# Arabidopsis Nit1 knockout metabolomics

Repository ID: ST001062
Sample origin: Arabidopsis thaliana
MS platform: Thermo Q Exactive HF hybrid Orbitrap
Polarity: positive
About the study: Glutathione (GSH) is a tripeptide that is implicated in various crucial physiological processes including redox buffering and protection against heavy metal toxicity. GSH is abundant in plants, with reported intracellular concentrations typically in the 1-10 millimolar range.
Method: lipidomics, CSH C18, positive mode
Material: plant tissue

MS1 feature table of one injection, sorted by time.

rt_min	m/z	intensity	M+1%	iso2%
11.55	959.885	2.4e6	38	-
11.55	413.267	2.2e6	28	-
11.55	984.897	1.2e6	69	27
11.55	963.836	1.1e6	61	23
11.55	545.509	8.5e5	45	-
11.55	937.820	7.4e5	51	-
11.55	906.849	5.3e5	75	-
11.57	141.001	4.6e6	-	-
11.57	214.102	1.5e6	-	-
11.57	236.073	1.4e6	12	-
11.58	233.112	7.0e5	-	-
11.58	214.147	5.7e5	-	-
11.59	397.383	1.0e6	32	-
11.59	216.923	7.7e5	-	-
11.60	917.809	5.1e5	63	-
11.62	912.854	3.3e6	71	24
11.62	613.572	1.6e6	-	-
11.62	891.794	1.5e6	65	20
11.62	808.550	1.5e6	52	-
11.62	1059.000	1.3e6	88	44
11.62	404.778	1.2e6	51	-
11.62	132.138	6.1e5	-	-
11.62	630.599	6.0e5	-	-
11.62	130.161	5.9e5	-	-
11.63	848.823	5.2e6	68	20
11.63	367.268	1.3e6	-	-
11.63	614.574	1.0e6	26	-
11.63	551.556	9.7e5	33	-
11.63	984.897	6.6e5	96	-
11.65	1016.917	4.8e6	73	26
11.65	369.480	1.2e6	-	-
11.65	378.174	9.4e5	-	-
11.65	360.836	7.7e5	-	-
11.66	214.106	6.5e5	-	-
11.67	181.422	1.9e6	-	-
11.67	725.776	1.3e6	-	-
11.67	244.214	1.1e6	-	-
11.67	271.242	9.3e5	-	-
11.67	162.136	9.2e5	-	-
11.67	193.195	7.9e5	-	-
11.67	387.382	7.8e5	-	-
11.67	159.117	7.2e5	-	-
11.67	360.825	6.3e5	-	-
11.67	260.246	6.2e5	-	-
11.67	176.152	5.9e5	-	-
11.67	145.101	5.6e5	-	-
11.67	751.707	7.5e5	-	-
11.68	203.180	2.8e6	-	-
11.68	219.211	2.5e6	-	-
11.68	725.625	1.1e6	-	-
11.68	304.214	9.6e5	-	-
11.68	179.180	5.4e5	-	-
11.68	131.086	5.2e5	-	-
11.69	243.211	5.4e6	-	-
11.69	147.117	4.4e6	12	-
11.69	175.148	3.9e6	-	-
11.69	135.117	3.8e6	8	-
11.69	181.171	3.4e6	15	-
11.69	257.227	2.8e6	22	-
11.69	149.133	2.7e6	-	-
11.69	707.672	2.3e6	56	-
11.69	370.328	2.1e6	-	-
11.69	181.176	2.1e6	-	-
11.69	938.870	2.1e6	76	27
11.69	386.378	2.1e6	-	-
11.69	189.164	2.1e6	-	-
11.69	259.242	2.0e6	-	-
11.69	229.195	1.9e6	-	-
11.69	217.195	1.7e6	-	-
11.69	285.258	1.7e6	-	-
11.69	233.227	1.7e6	-	-
11.69	205.195	1.6e6	-	-
11.69	313.289	1.6e6	-	-
11.69	215.180	1.6e6	-	-
11.69	812.580	1.4e6	52	-
11.69	181.427	1.2e6	-	-
11.69	133.101	1.2e6	-	-
11.69	201.164	1.1e6	-	-
11.69	245.227	1.0e6	-	-
11.69	745.627	1.0e6	62	-
11.69	301.289	9.9e5	-	-
11.69	163.148	8.8e5	-	-
11.69	737.696	8.0e5	-	-
11.69	299.274	7.5e5	-	-
11.69	287.274	2.1e6	-	-
11.69	247.242	1.7e6	-	-
11.69	371.311	1.5e6	-	-
11.69	367.409	1.5e6	-	-
11.69	273.258	1.3e6	-	-
11.69	447.347	6.8e5	-	-
11.69	367.337	6.1e5	-	-
11.72	413.801	1.1e6	43	-
11.72	406.794	7.3e5	57	-
11.73	836.823	2.5e6	59	21
11.74	952.886	3.7e6	63	28
11.74	912.855	1.7e6	56	-
11.74	931.826	1.4e6	71	21
11.74	613.572	1.1e6	55	-
11.74	891.794	8.1e5	75	-
11.75	214.148	5.7e5	-	-
11.76	244.721	1.4e6	21	-
11.76	999.830	1.3e6	73	28
11.76	244.972	9.7e5	-	-
11.76	341.321	8.4e5	-	-
11.76	244.729	7.8e5	-	-
11.76	409.384	6.7e5	31	-
11.76	425.802	5.5e5	48	-
11.76	216.923	5.1e5	-	-
11.77	698.661	3.5e6	65	16
11.77	477.446	5.9e5	38	-
11.77	244.980	5.8e5	-	-
11.77	1048.984	5.6e5	85	-
11.77	327.305	5.1e5	-	-
11.79	784.550	4.7e6	48	9
11.79	392.778	3.1e6	53	-
11.79	545.509	1.8e6	41	-
11.79	1005.915	1.8e6	71	-
11.79	874.839	1.7e6	57	18
11.79	1004.918	6.9e5	-	-
11.79	381.352	5.1e5	-	-
11.80	131.163	2.3e6	-	-
11.80	619.618	2.2e6	58	12
11.80	919.826	1.4e6	79	32
11.81	226.952	5.7e5	-	-
11.81	214.102	1.3e6	-	-
11.84	966.902	5.3e6	68	25
11.84	413.267	2.3e6	24	-
11.84	908.866	1.2e6	60	20
11.84	960.897	9.8e5	63	-
11.84	971.857	6.5e5	-	-
11.85	972.860	6.7e5	32	-
11.87	986.913	5.7e5	-	-
11.88	874.839	7.5e5	66	-
11.89	1049.904	4.7e6	79	28
11.89	749.697	2.9e6	59	21
11.89	824.823	2.6e6	59	19
11.89	940.886	2.4e6	73	24
11.89	766.724	1.3e6	55	-
11.89	850.839	9.8e5	63	-
11.89	261.232	5.2e5	-	-
11.89	1071.958	5.1e5	85	-
11.90	551.556	7.6e5	45	-
11.90	840.613	6.6e5	49	-
11.92	141.001	4.6e6	-	-
11.92	214.101	1.4e6	-	-
11.92	279.153	1.3e6	-	-
11.93	876.854	7.9e5	68	-
11.94	1127.063	2.3e6	84	40
11.94	784.550	1.1e6	-	-
11.94	812.581	1.1e6	47	-
11.94	406.794	8.7e5	45	-
11.95	392.778	8.9e5	41	-
11.96	214.106	7.5e5	-	-
11.97	259.242	5.7e5	-	-
11.97	217.195	5.5e5	-	-
11.97	698.661	4.5e6	53	16
11.97	914.870	3.8e6	75	-
11.97	619.619	3.7e6	50	12
11.97	864.854	2.3e6	58	22
11.97	985.873	1.5e6	70	33
11.97	921.841	1.3e6	65	22
11.97	238.721	9.2e5	-	-
11.97	636.645	8.9e5	51	-
11.97	341.321	8.1e5	11	-
11.97	238.972	7.4e5	-	-
11.97	477.446	7.2e5	28	-
11.97	327.305	6.8e5	-	-
11.97	890.870	6.8e5	-	-
11.97	608.671	6.6e5	40	-
11.97	891.873	6.5e5	-	-
11.97	149.133	6.5e5	-	-
11.97	189.164	5.8e5	-	-
11.97	409.383	5.7e5	18	-
11.97	613.572	5.6e5	64	-
11.97	238.729	5.5e5	-	-
11.98	1006.940	1.7e6	97	42
11.98	1017.787	1.1e6	158	-
11.98	896.673	5.5e5	-	-
11.99	987.806	6.5e5	-	-
12.00	545.509	1.2e6	45	-
12.00	988.804	7.2e5	110	-
12.00	447.833	6.1e5	-	-
12.01	1020.949	2.0e6	84	39
12.01	868.644	1.9e6	51	17
12.01	904.885	1.6e6	74	29
12.01	434.825	1.4e6	81	-
12.01	894.659	6.3e5	55	-
12.01	988.928	5.9e5	74	-
12.02	749.697	3.8e6	66	17
12.02	1051.920	3.4e6	76	32
12.02	1054.799	2.5e6	161	-
12.02	766.724	1.5e6	72	-
12.02	1054.298	1.0e6	-	-
12.02	1073.979	5.7e5	66	-
12.02	214.074	7.1e5	-	-
12.03	214.102	1.4e6	-	-
12.04	1024.816	6.8e5	198	-
12.04	840.612	5.1e5	49	-
12.05	968.917	1.3e6	82	36
12.05	687.682	1.2e6	55	-
